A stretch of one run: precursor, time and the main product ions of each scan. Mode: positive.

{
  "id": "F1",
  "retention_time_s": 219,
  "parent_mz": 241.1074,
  "mz_values": [241.1047,137.0996,179.1089,217.1143,224.1447,127.0381,139.1189,183.1512,223.0666],
  "intensity_values": [100.0,12.4,11.0,8.4,8.4,8.2,8.0,6.9,5.3]
}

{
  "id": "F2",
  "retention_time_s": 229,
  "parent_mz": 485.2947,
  "mz_values": [466.3171,337.2585,448.3080,470.2883,430.2942,412.2797,476.7952,227.1341,314.2082,483.2574,184.1194,431.3000,467.3258,320.2549,483.2052],
  "intensity_values": [100.0,56.0,54.4,47.0,43.6,43.1,35.2,32.2,31.2,30.2,29.7,29.7,25.7,23.3,19.8]
}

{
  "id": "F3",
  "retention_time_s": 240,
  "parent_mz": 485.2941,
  "mz_values": [412.2861,466.3201,485.2886,337.2525,430.2931,467.3202,319.2409,448.3049,413.2689,199.1468,470.2777,237.1613,158.0787,468.3255,432.1060,400.6843,303.1636,470.2904,166.1365,272.1068,278.1767,297.2541,476.3222,223.1488,338.2490,466.3777,159.1178,213.1700,227.1757,233.1526,294.2284,335.9185,449.2904,229.1548,424.2675,449.3226],
  "intensity_values": [100.0,99.1,76.1,67.2,60.4,55.8,45.7,43.9,34.7,32.2,31.3,25.1,23.3,20.6,19.6,19.3,18.4,18.4,18.1,18.1,17.5,17.5,17.5,16.9,16.9,16.6,16.0,15.0,14.1,14.1,14.1,14.1,13.8,13.5,13.2,12.0]
}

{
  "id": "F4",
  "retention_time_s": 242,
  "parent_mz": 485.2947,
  "mz_values": [412.2830,448.3056,466.3167,337.2543,470.2878,413.2771,430.2977,467.3215,449.3076,471.2876,476.7870,255.1752,185.1356,338.2636,304.1897,431.2949,241.1936,271.1270,374.1058,468.3252,219.1526,352.6915,253.0828,476.3044,309.1875,253.1208,214.1634,320.2517,223.1032,229.1670,309.2599,201.1611,332.2235,187.1132,227.1451,213.1608],
  "intensity_values": [100.0,63.5,63.5,56.6,56.6,55.9,40.4,30.9,27.7,25.7,23.5,22.3,18.6,17.9,17.4,17.2,16.9,15.7,15.4,15.2,14.7,14.7,14.5,14.5,14.2,14.0,13.7,12.7,12.3,11.8,11.8,11.5,11.5,11.0,11.0,10.5]
}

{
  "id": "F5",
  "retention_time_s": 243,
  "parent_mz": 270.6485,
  "mz_values": [262.1415,195.1462,235.1320,269.1338,109.0662,231.1434,268.1142,252.7673,268.8004,244.1336,121.1038,157.1042,253.1305,261.7448,237.1193,250.1596,255.1634,113.9881,146.1068,269.1031,179.0185,119.0877],
  "intensity_values": [100.0,75.2,71.6,64.6,56.0,56.0,52.5,45.4,44.7,42.6,40.4,39.0,37.6,36.9,34.0,31.2,31.2,29.1,29.1,28.4,27.7,27.0]
}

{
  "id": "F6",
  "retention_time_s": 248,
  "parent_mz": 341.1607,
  "mz_values": [341.1579,227.0884,123.0398,339.1485,326.6866,127.9049,123.0817,237.1023,223.0975,240.2322,209.0747,262.1419,339.1785],
  "intensity_values": [100.0,12.8,8.8,8.4,6.9,6.8,6.7,6.4,6.1,5.7,4.8,4.8,4.8]
}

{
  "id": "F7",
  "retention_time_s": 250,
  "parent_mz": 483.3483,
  "mz_values": [412.2848,430.2951,337.2513,466.3157,413.2885,448.3041,319.2444,431.2997,209.1324,476.7855,227.1432,476.2837,158.0804,199.1490,213.1690,467.3176,237.1618,293.2268,449.3103,227.1805,295.2411,295.2116,320.2405,145.1023,253.1975,266.1953,211.1474,424.2538,183.1150,414.2996,200.1521,198.1115,157.1013,432.3029,159.0868,225.1618],
  "intensity_values": [100.0,82.4,67.3,42.0,39.1,38.9,34.3,32.5,23.4,23.4,17.7,17.6,16.8,16.3,15.6,15.0,14.1,14.1,13.6,12.4,12.3,10.6,10.4,9.9,9.8,9.5,9.0,8.8,8.6,8.6,8.4,8.3,8.2,8.1,7.9,7.7]
}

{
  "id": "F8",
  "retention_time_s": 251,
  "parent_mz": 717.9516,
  "mz_values": [504.2631,412.2857,466.3173,430.2942,717.9458,505.2656,413.2856,337.2533,488.2991,467.3249,448.3080,431.2984,522.2694,319.2410,489.2979,485.2882,338.2581,485.7975,506.2637,449.3073,523.2767,414.2872,158.0795,468.3313,213.1667,339.2652,225.1625,211.1460,490.2934,508.2577,504.1935,505.3492,327.1424,467.7935,227.1823,241.1674],
  "intensity_values": [100.0,65.9,46.1,36.3,34.8,29.2,28.6,19.3,18.8,15.6,14.0,12.4,12.1,11.7,11.0,8.9,8.0,7.3,6.6,6.3,5.7,5.3,5.0,4.5,4.3,4.3,4.2,4.0,3.7,3.7,3.6,3.5,3.4,3.2,3.1,3.1]
}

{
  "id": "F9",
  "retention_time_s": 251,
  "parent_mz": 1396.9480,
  "mz_values": [466.3169,430.2954,931.6263,448.3063,932.6285,412.2863,467.3209,431.2978,933.6313,449.3090,413.2878,468.3210,1396.9327,934.6363,337.2502,450.3126,432.3027],
  "intensity_values": [100.0,65.5,65.4,56.0,42.6,38.4,33.8,19.9,17.4,16.0,11.6,7.0,5.7,5.3,4.0,3.5,3.1]
}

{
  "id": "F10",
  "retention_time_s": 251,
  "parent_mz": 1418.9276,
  "mz_values": [488.2990,953.6076,954.6097,489.3018,955.6103,466.3184,969.5695,430.2933,448.3037,467.3186,490.3063,431.2980,931.6185,412.2919,717.9439,932.6401,956.6247,957.6048,337.2580,205.1633,520.2358,1415.9084,1418.9224,952.5908,449.3126,970.5745,972.5836,975.5708,1183.7258,718.9558],
  "intensity_values": [100.0,46.7,37.9,28.7,15.0,12.9,10.8,10.8,8.9,7.9,6.4,5.6,5.6,4.4,3.4,3.3,2.8,2.5,2.5,2.4,2.3,2.3,2.2,2.2,2.2,2.1,2.1,2.1,2.1,2.0]
}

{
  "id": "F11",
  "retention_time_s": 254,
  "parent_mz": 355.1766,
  "mz_values": [355.1736,237.1071,295.2346,199.0981,209.1106,275.2094,238.1070,241.1087,353.2325,353.1910,123.0805],
  "intensity_values": [100.0,25.4,9.6,9.0,8.2,8.0,7.8,7.0,6.9,6.5,5.5]
}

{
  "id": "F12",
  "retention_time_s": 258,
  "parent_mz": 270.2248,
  "mz_values": [270.2217,268.2078,268.1197,195.0834,211.1507,253.1888,243.1539,226.1480],
  "intensity_values": [100.0,33.7,12.7,8.3,7.1,5.9,5.7,5.5]
}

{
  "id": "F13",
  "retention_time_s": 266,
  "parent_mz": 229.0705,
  "mz_values": [212.0657,229.0697,211.0584,197.0437,213.0723,142.0760,131.0845,214.0628,135.1157,51.9191,195.0805,98.0088,160.0605,177.0774,205.0520,143.0972,153.0692,161.0619,179.0881,119.0845],
  "intensity_values": [100.0,69.1,43.1,37.1,13.3,11.8,9.3,9.2,7.0,6.8,6.6,6.5,6.5,6.5,6.5,6.4,6.4,6.3,6.0,4.7]
}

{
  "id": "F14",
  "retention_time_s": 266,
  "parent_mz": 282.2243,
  "mz_values": [282.2202,280.2062,267.1561,168.0879,240.2357,280.0961,137.0594,183.1523,249.1479,263.1111],
  "intensity_values": [100.0,18.1,11.2,9.7,9.3,9.3,6.8,6.7,5.7,5.4]
}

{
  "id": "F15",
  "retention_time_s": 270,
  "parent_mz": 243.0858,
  "mz_values": [226.0801,211.0572,243.0825,212.0582,225.0733,227.0830,157.0949,213.0327,193.1006,223.1099,167.0889,195.0736,241.1623,205.1032,183.1197,204.1871,154.9647,197.0370,161.1211,214.0834,225.1164,143.0906,165.0675,179.0851,228.0617,241.1245],
  "intensity_values": [100.0,88.2,87.1,29.2,26.1,24.0,12.9,12.4,10.5,9.9,8.4,8.0,8.0,7.8,7.7,7.6,7.5,6.8,6.1,5.9,5.9,5.8,5.5,5.5,5.2,5.2]
}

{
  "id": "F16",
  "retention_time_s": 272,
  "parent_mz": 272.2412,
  "mz_values": [272.2382,270.2218,105.0661,143.0849,95.0846,257.1884,184.1307,129.0728,145.1035,173.1335,133.0663,243.1221,119.0865,157.1289,242.1965,254.2113,135.0809,229.1685,156.0946,214.1444,175.1123,121.0993,169.1011,186.1276,199.1492,167.0848,173.0985,201.1257,212.1443,197.1392,215.1016],
  "intensity_values": [100.0,44.4,13.9,13.0,12.5,12.0,10.6,10.5,10.5,8.0,7.3,7.2,7.1,6.7,6.6,6.4,6.2,6.2,6.1,6.1,6.0,5.9,5.4,5.4,5.4,5.3,5.3,5.1,4.8,4.7,4.5]
}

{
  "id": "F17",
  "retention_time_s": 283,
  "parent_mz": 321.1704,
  "mz_values": [321.1678,279.0801,117.0694,319.2251,319.1855,193.1577,260.0497,302.6830,185.0168,177.1305,255.2708,276.2400,303.1468,303.2849,201.1648,319.2813,171.1210],
  "intensity_values": [100.0,10.6,10.0,8.4,6.4,6.1,6.1,6.1,5.6,5.5,5.5,5.4,5.4,4.9,4.1,4.1,4.0]
}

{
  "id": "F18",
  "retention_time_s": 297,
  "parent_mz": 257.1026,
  "mz_values": [240.0978,225.0742,257.0994,211.0564,226.0760,241.0996,239.0866,227.0790,255.1804,223.0553,242.1039,171.1131,123.0816,210.0467,185.1330,212.0556,240.1416,187.0266,198.9187,179.1033,236.9410,216.0902,219.2107,121.0995,135.1169,197.0494,213.0559,205.1959,107.0829,228.0681,197.1319,239.1780],
  "intensity_values": [100.0,89.4,75.3,22.0,21.1,13.4,10.6,10.0,8.8,7.4,7.3,6.7,6.6,6.1,5.9,5.7,5.7,5.3,5.1,5.0,4.9,4.8,4.8,4.2,4.2,4.0,4.0,3.9,3.7,3.5,3.5,3.5]
}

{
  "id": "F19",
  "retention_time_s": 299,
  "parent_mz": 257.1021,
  "mz_values": [225.0732,240.0977,257.0997,226.0746,241.0987,211.0578,255.1795,227.0710,242.0929,121.0995,239.0882,210.0451,167.0849,198.0445,219.2011,189.1268,193.1963,192.0932,201.0365,122.1039,153.9588,169.1132,216.1146,197.0431,168.0908,152.1479,163.1449,212.0525,197.1464],
  "intensity_values": [100.0,67.5,64.8,26.6,18.2,14.2,14.1,13.9,11.7,8.3,7.5,7.2,7.1,6.9,6.9,6.7,6.6,6.4,6.4,5.8,5.8,5.6,5.6,5.2,5.0,4.7,4.3,4.1,3.7]
}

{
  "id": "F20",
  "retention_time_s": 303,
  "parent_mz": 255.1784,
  "mz_values": [225.0726,240.0962,255.1758,211.0590,241.0998,253.1553,209.0468,135.0787,135.1151,195.0527,244.0715,128.9686,236.8337,93.9350,227.0511,226.0806,107.0866,242.0824,119.0821,181.0652,237.2211,253.1945,227.0758,192.0896,133.0988],
  "intensity_values": [100.0,71.4,25.3,19.9,9.6,9.4,8.2,8.1,6.9,6.7,6.7,6.5,6.2,5.9,5.9,5.4,5.3,5.2,5.0,5.0,4.9,4.8,4.7,4.2,4.0]
}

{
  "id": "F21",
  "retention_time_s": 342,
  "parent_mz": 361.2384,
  "mz_values": [361.2368,335.1530,353.1633,223.1585,336.1512,273.2167,107.0834,359.3158,159.1171,295.0681,301.1691,359.2342],
  "intensity_values": [100.0,21.7,14.0,9.7,9.7,7.7,7.6,6.9,6.2,5.7,5.2,5.0]
}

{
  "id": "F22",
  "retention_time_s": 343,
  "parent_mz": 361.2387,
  "mz_values": [361.2348,344.2320,317.1494,119.0928,358.3048,303.1816,259.1584,359.2453,105.0669,341.2385,359.1399,335.1615],
  "intensity_values": [100.0,6.4,6.3,6.2,6.2,5.3,5.1,4.8,4.6,4.6,4.6,4.4]
}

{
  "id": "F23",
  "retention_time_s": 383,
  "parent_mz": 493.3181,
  "mz_values": [493.3140,142.0634,244.1150,437.1791,304.1203,200.1028,381.1884,431.6599,259.0837,259.1212,184.0708],
  "intensity_values": [100.0,9.2,8.0,7.2,6.9,6.1,6.1,6.1,5.3,5.3,4.9]
}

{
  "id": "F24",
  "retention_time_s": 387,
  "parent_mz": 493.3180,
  "mz_values": [493.3142,186.0840,385.0049,122.0929,316.0833,430.4254,381.1870,244.1227],
  "intensity_values": [100.0,8.7,6.6,5.8,5.8,5.8,4.3,4.2]
}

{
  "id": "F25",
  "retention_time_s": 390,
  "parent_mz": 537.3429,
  "mz_values": [537.3395,111.0399,336.7703,535.2143,127.0336,534.3830,259.1093],
  "intensity_values": [100.0,6.5,6.5,6.5,6.2,5.3,5.1]
}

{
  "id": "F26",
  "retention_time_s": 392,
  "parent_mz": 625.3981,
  "mz_values": [625.3918,337.2927,255.1406,437.5185,514.5945,184.0685,339.1834],
  "intensity_values": [100.0,8.2,7.5,7.0,7.0,6.9,5.1]
}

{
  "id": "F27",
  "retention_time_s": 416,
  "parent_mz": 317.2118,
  "mz_values": [317.2093,315.1790,157.1137,175.0640,255.9225,158.0974,315.2840,161.0482,300.2223],
  "intensity_values": [100.0,17.7,9.2,8.6,8.6,8.0,6.9,6.6,6.5]
}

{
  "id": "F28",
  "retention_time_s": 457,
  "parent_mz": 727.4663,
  "mz_values": [727.4593,641.3459,321.2203,581.3127,572.6994,576.2936,413.2644,287.1513,420.1892,696.2702,375.2509,449.3039],
  "intensity_values": [100.0,11.5,6.6,5.7,5.4,5.4,5.1,4.3,3.9,3.8,3.6,3.6]
}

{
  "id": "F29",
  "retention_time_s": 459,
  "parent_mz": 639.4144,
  "mz_values": [639.4077,332.2245,514.2868,637.2667,331.2277,333.2246,230.1148,636.4526,319.2306,330.1784,553.0147,553.2924,319.1935,331.1705,554.2924,243.1192,346.2328,295.1445,307.2003,329.1649,199.0949],
  "intensity_values": [100.0,5.9,5.6,5.1,4.7,4.5,4.2,4.0,3.4,3.4,3.3,3.2,3.1,2.8,2.7,2.6,2.4,2.3,2.3,2.3,2.2]
}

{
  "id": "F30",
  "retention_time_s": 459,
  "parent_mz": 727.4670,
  "mz_values": [727.4583,419.1838,331.2106,602.7286,419.3240,413.2599],
  "intensity_values": [100.0,8.6,7.4,6.8,6.6,4.8]
}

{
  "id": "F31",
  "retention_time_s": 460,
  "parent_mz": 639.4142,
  "mz_values": [639.4086,331.2222,553.2936,332.2258,319.2190,487.0858,555.1917,377.0772,337.0945,307.1506,321.2039,343.1933,345.1743],
  "intensity_values": [100.0,7.7,3.8,3.7,3.5,3.3,3.2,3.0,2.7,2.5,2.3,2.3,2.3]
}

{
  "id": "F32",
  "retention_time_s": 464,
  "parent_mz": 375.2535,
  "mz_values": [375.2516,358.3511,331.2184,299.1533,316.2069,332.2136,357.6989,295.2014,313.2117,145.1073,105.0710,277.1492,319.2166],
  "intensity_values": [100.0,10.4,8.6,8.5,7.6,7.6,7.5,6.7,6.6,6.4,5.7,5.7,5.2]
}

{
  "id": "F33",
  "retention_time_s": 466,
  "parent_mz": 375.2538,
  "mz_values": [375.2508,333.2230,332.2078,323.1442,342.2190,287.1474,284.1760,289.1435,295.1878,334.2321,331.2212],
  "intensity_values": [100.0,10.8,10.6,9.1,7.7,7.4,6.6,6.6,5.9,5.7,4.6]
}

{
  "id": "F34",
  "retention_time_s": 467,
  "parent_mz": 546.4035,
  "mz_values": [529.3723,546.3987,247.2037,530.3795,295.1660,121.0647,133.0880,403.2335,207.1304,404.2396,544.4198,165.0902,307.1570,131.1095,361.1338,293.1537,362.9426,142.1210,237.0449,315.1639,465.2444,309.1731,290.1584,291.2267,319.2104,177.1160,371.2083,543.3245,135.0869,135.1234,425.2161,308.1599,531.3652],
  "intensity_values": [100.0,72.2,50.4,27.0,26.4,25.5,25.2,24.9,24.4,24.1,21.7,21.4,18.8,18.6,18.6,17.4,17.4,17.1,16.8,15.1,15.1,14.5,14.2,13.6,13.0,12.8,12.8,12.8,12.2,12.2,12.2,11.9,11.9]
}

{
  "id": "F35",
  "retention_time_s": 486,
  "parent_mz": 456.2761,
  "mz_values": [456.2695,246.0734,454.3040,453.3419,370.0354,315.1522,454.3746,337.2313,248.2095,255.1677,453.2263,355.2038,357.2525,453.3859,454.2720,248.0883],
  "intensity_values": [100.0,18.6,8.3,7.4,7.2,5.9,5.5,5.4,5.3,5.1,4.7,4.6,4.6,4.6,4.3,4.1]
}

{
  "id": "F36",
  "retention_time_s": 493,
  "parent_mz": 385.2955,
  "mz_values": [385.2923,345.2260,343.2050,383.3515,344.2082,346.2191,342.1971,367.2519,341.1861,383.2095,347.2292,353.8652,366.2769,261.1603,334.1112,383.2949,331.2393,339.2172,361.2111,199.0615,305.2325],
  "intensity_values": [100.0,19.1,15.0,11.6,11.2,10.9,9.1,8.4,8.3,8.2,7.6,7.5,7.5,6.9,6.9,6.9,5.9,4.8,4.8,4.7,4.7]
}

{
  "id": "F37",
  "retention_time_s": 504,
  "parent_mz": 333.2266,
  "mz_values": [333.2228,331.2081,309.1716,217.1071,131.0832,177.0743,259.1535,291.1627,203.0914,121.1005,257.1450,172.1220,244.1268,219.1238,161.0473,233.1295,175.0565,187.1458,247.1463,311.1728,167.0551,187.0597,149.0392,161.1324,173.1019,201.1628,331.3253,173.1313,331.2587,134.1062,203.1763,310.1798,314.2069,109.1041,158.1058,163.0615],
  "intensity_values": [100.0,31.0,18.6,11.7,10.3,10.2,10.2,10.2,9.8,9.1,8.9,8.8,8.7,8.6,8.2,7.9,7.6,7.3,7.2,7.2,6.6,6.4,6.3,6.3,6.3,6.2,6.0,5.8,5.7,5.3,5.2,5.1,5.1,5.0,5.0,5.0]
}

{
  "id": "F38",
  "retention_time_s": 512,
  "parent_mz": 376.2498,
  "mz_values": [376.2460,333.2210,334.2237,291.1649,335.2330,374.2566,359.2439,264.1156,351.2362,309.1718,310.1777,352.2300,331.1439,52.0479,133.1012,155.1070,336.2242,338.2438,361.2485],
  "intensity_values": [100.0,34.9,19.3,18.0,15.6,14.7,12.0,10.1,9.3,7.5,6.7,6.4,6.3,6.0,4.5,4.2,4.2,3.9,3.9]
}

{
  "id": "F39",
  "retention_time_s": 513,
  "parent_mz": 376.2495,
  "mz_values": [376.2456,333.2237,309.1737,335.2379,353.2508,201.1659,334.2246,211.1510,291.1639,351.2314,374.2740,360.2436,131.0912,358.2707,264.1168,331.2272,337.2432,165.0814,157.1038,336.2473,279.1516,204.1049,189.0753,248.1695],
  "intensity_values": [100.0,52.1,26.3,19.7,14.1,12.9,12.5,10.9,9.6,9.4,9.3,7.8,7.6,7.5,7.3,6.8,6.2,6.1,5.9,5.6,5.3,5.1,5.0,4.7]
}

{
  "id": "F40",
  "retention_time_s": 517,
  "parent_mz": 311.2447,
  "mz_values": [311.2402,309.2292,309.1775,261.2563,121.1041,109.0991,95.0852,149.1326,291.1678,137.1292,235.2478,306.1072,293.1693,152.9953,183.9738,179.0119,259.2514,93.0708,177.1644,227.1811,163.1472,170.9967,169.1017,183.1205,162.1314,262.2504,151.1460,195.1048,135.1142],
  "intensity_values": [100.0,18.1,16.3,12.0,11.1,9.7,9.1,9.1,7.3,7.1,6.9,6.1,6.0,5.6,5.6,5.5,5.5,5.4,5.4,5.0,4.9,4.7,4.6,4.4,4.3,4.3,4.0,3.7,3.6]
}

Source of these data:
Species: Cyanobacteria
Acquired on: maXis
Preparation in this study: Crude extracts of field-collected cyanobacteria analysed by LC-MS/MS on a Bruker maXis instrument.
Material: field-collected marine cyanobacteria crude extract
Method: maXis LC-MS/MS
Study: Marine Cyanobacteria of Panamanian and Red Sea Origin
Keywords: cyanobacteria
